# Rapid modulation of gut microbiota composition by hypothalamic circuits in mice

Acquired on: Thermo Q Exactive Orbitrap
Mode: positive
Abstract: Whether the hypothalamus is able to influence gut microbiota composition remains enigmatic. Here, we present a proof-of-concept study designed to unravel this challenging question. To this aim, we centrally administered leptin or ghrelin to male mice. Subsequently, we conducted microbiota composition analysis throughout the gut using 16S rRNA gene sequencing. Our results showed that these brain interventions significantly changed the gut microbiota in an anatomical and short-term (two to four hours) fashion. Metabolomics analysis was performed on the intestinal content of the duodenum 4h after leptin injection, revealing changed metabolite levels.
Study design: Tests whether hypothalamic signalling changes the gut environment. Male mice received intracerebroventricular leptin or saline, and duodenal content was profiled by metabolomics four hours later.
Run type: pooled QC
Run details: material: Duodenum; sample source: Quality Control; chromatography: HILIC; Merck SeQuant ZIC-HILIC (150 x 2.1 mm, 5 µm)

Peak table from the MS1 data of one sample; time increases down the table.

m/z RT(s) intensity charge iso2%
133.080 899 6.2e4 - -
487.088 899 5.8e4 - -
225.123 899 4.4e4 - -
186.087 899 3.8e4 - -
162.058 899 3.7e4 - -
172.097 899 3.1e4 - -
144.982 902 1.3e6 - -
262.050 902 1.0e6 - -
123.055 902 1.0e6 - -
133.028 902 4.9e5 - -
304.022 902 4.1e5 - -
248.021 902 3.5e5 - -
157.061 902 3.1e5 - -
252.977 902 2.9e5 - -
169.061 902 2.5e5 - -
457.240 902 1.2e5 - -
412.112 902 6.9e4 - -
186.136 902 6.0e4 - -
164.107 902 4.5e4 - -
275.973 902 4.1e4 - -
137.983 906 1.7e5 - -
322.212 906 5.5e4 - -
107.060 906 3.7e4 - -
104.071 909 1.2e6 - -
384.772 909 2.9e5 2 -
171.076 909 9.2e4 - -
90.058 909 6.3e4 - -
155.045 909 4.3e4 - -
87.044 909 3.8e4 - -
214.119 909 2.8e4 - -
294.181 912 3.3e5 - -
142.939 912 3.0e5 - -
227.114 912 2.2e5 - -
197.103 912 2.1e5 - -
160.097 912 1.8e5 - -
317.218 912 1.3e5 - -
345.249 912 1.1e5 - -
262.888 912 6.4e4 - -
271.074 912 4.9e4 - -
132.113 912 4.0e4 - -
121.081 912 4.0e4 - -
126.128 912 3.8e4 - -
138.055 912 3.5e4 - -
118.082 912 3.5e4 - -
122.027 912 3.4e4 - -
389.236 912 3.4e4 - -
80.033 912 3.2e4 - -
112.039 912 3.2e4 - -
142.097 912 2.7e4 - -
361.198 915 2.4e5 - -
183.965 915 1.3e5 - -
326.004 915 7.8e4 - -
397.219 915 7.2e4 - -
357.249 915 6.4e4 - -
158.912 915 6.0e4 - -
167.118 915 3.7e4 - -
160.108 915 2.9e4 - -
105.110 915 2.9e4 - -
319.140 922 9.4e5 1 -
240.170 922 5.0e5 - -
114.063 922 4.4e5 - -
326.182 922 2.1e5 - -
188.139 922 1.6e5 - -
164.920 922 6.5e4 - -
222.029 922 3.7e4 - -
189.135 925 1.3e5 - -
359.240 925 1.0e5 - -
184.108 925 9.5e4 - -
200.103 925 6.8e4 - -
291.033 925 5.0e4 - -
214.253 925 3.3e4 - -
416.261 928 1.1e5 - -
375.235 928 8.1e4 - -
295.226 928 4.7e4 - -
162.058 928 3.0e4 - -
175.954 928 2.6e4 - -
389.250 931 1.2e5 - -
505.280 931 8.4e4 - -
288.203 935 1.5e6 1 -
141.113 935 7.5e5 - -
72.081 935 5.5e5 1 -
317.218 935 3.7e5 - -
347.229 935 2.2e5 - -
361.244 935 2.0e5 - -
110.060 935 1.4e5 - -
478.744 935 1.0e5 2 -
122.070 935 3.4e4 - -
190.097 938 2.0e5 - -
442.277 938 6.0e4 - -
139.988 938 4.8e4 - -
441.340 938 3.8e4 - -
192.944 938 3.4e4 - -
373.314 938 3.1e4 - -
95.024 938 3.0e4 - -
154.061 938 2.8e4 - -
383.203 941 1.4e5 - -
426.321 941 4.1e4 - -
156.102 941 3.3e4 - -
384.772 944 8.2e4 2 -
174.128 944 3.0e4 - -
